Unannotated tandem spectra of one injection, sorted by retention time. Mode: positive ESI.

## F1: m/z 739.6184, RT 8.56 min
188.097 131
197.978 134
264.935 125
310.905 136
350.915 134
362.928 129
381.296 999
382.298 236
385.246 152
527.754 168

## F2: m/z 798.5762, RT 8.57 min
107.972 76
184.074 999
184.122 80
187.037 98
285.214 86
399.210 79
617.492 77
662.207 91
795.604 105
796.608 190

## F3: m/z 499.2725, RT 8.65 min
129.062 210
197.086 210
219.057 246
226.952 722
228.055 220
315.164 506
321.052 396
341.180 999
348.152 506
418.742 216

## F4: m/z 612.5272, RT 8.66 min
135.009 157
149.104 217
177.166 147
195.176 356
239.233 227
249.172 155
297.210 349
443.205 162
529.232 174
612.520 999

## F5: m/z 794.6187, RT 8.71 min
129.066 161
129.988 164
184.074 999
226.952 208
379.917 202
390.868 205
477.843 170
520.351 190
522.373 164
533.291 172

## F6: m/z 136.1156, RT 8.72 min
96.087 79
105.062 104
106.068 369
107.074 93
120.081 540
121.088 999
122.092 129
123.916 90
134.097 206
136.112 304

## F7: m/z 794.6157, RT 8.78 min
158.961 191
184.073 999
226.955 128
385.887 148
410.486 143
437.346 131
504.833 161
589.243 154
682.752 204
792.576 141

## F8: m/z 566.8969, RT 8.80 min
107.091 246
158.964 226
200.952 195
226.953 999
280.905 203
362.933 363
381.233 207
430.926 371
453.020 203
464.790 207

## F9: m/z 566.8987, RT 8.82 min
158.964 161
207.127 115
209.113 142
226.950 999
325.182 147
362.928 149
364.039 134
430.909 117
564.584 142
565.331 127

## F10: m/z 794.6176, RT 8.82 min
184.074 999
185.074 100
216.958 79
285.224 108
430.906 83
632.311 80
640.762 102
674.178 88
779.545 108
790.471 93

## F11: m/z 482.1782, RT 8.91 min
218.889 279
228.884 334
261.144 232
301.195 746
302.195 138
303.198 239
439.146 999
440.146 564
441.140 829
442.144 152

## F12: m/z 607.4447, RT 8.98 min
133.103 483
147.118 751
161.133 682
171.116 509
200.954 490
215.177 539
239.181 398
241.196 999
257.190 438
333.242 780

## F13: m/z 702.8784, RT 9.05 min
135.003 179
226.953 999
226.983 189
276.096 221
362.922 234
415.854 185
434.865 176
490.811 166
505.433 228
629.418 172

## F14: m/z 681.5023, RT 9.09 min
120.968 336
164.012 694
200.952 190
540.475 999
541.481 283
558.489 277
638.453 411
639.455 316
640.470 179
681.496 800

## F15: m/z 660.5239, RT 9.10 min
262.255 586
263.260 83
280.265 84
281.273 71
500.483 548
501.483 291
518.491 999
519.497 457
520.508 68
641.508 117

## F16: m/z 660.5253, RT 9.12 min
262.253 421
263.255 126
500.479 689
501.477 279
518.491 999
519.498 475
520.495 156
598.451 126
599.467 108
603.455 140

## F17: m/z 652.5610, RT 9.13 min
207.171 758
226.952 999
227.961 677
243.943 884
307.193 666
309.205 758
310.926 861
334.889 758
523.774 666
582.254 643

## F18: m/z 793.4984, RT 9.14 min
146.980 109
170.088 114
184.075 999
396.907 123
430.946 114
517.286 186
585.523 134
610.777 111
789.448 116
790.575 114

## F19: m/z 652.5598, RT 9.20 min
137.101 199
207.180 183
226.956 504
242.925 202
243.937 214
253.133 192
267.267 277
368.279 240
649.750 189
652.552 999

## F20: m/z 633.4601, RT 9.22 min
107.054 261
117.075 177
119.089 185
158.966 244
226.952 999
276.947 219
294.938 182
325.308 202
362.923 172
549.344 182

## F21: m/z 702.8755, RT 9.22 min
158.965 162
226.953 999
227.957 220
253.104 146
294.942 243
309.202 136
362.929 311
363.926 146
429.289 167
430.915 162

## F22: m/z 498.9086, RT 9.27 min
147.075 98
158.967 442
168.948 96
221.123 107
226.952 999
227.961 100
253.142 114
352.102 96
361.171 111
365.282 103

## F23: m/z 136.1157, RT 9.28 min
104.053 99
105.060 119
106.068 281
107.077 107
110.058 105
120.082 999
121.089 971
122.095 208
134.097 483
136.114 380

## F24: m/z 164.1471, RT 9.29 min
93.056 178
120.084 161
121.086 212
123.048 259
131.062 168
134.097 427
135.106 999
136.110 148
148.115 377
149.119 336

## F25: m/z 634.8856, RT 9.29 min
128.949 152
158.967 262
181.108 155
217.960 137
223.114 140
226.954 999
227.142 174
257.186 150
257.225 164
294.946 135

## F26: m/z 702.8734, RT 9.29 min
226.953 999
227.954 118
294.930 207
299.013 110
359.218 123
362.926 347
379.100 110
531.152 112
556.861 125
699.537 108

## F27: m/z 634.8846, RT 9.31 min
158.965 707
171.120 229
226.953 999
283.212 192
294.946 178
333.247 426
359.253 217
362.925 288
525.357 183
525.393 219

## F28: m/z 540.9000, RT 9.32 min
158.968 144
200.955 999
268.938 251
270.981 234
271.119 127
336.929 234
378.910 115
378.957 149
399.203 141
483.354 129

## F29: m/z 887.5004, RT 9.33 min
271.982 137
394.896 117
447.918 159
717.484 137
819.497 999
820.504 595
821.510 365
822.505 212
824.472 161
841.492 294

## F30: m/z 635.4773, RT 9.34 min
158.967 628
161.133 210
175.148 236
187.150 271
226.951 999
241.202 230
267.206 265
285.226 207
285.252 216
333.247 300

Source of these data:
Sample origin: Acropora yongei
Acquired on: maXis
Run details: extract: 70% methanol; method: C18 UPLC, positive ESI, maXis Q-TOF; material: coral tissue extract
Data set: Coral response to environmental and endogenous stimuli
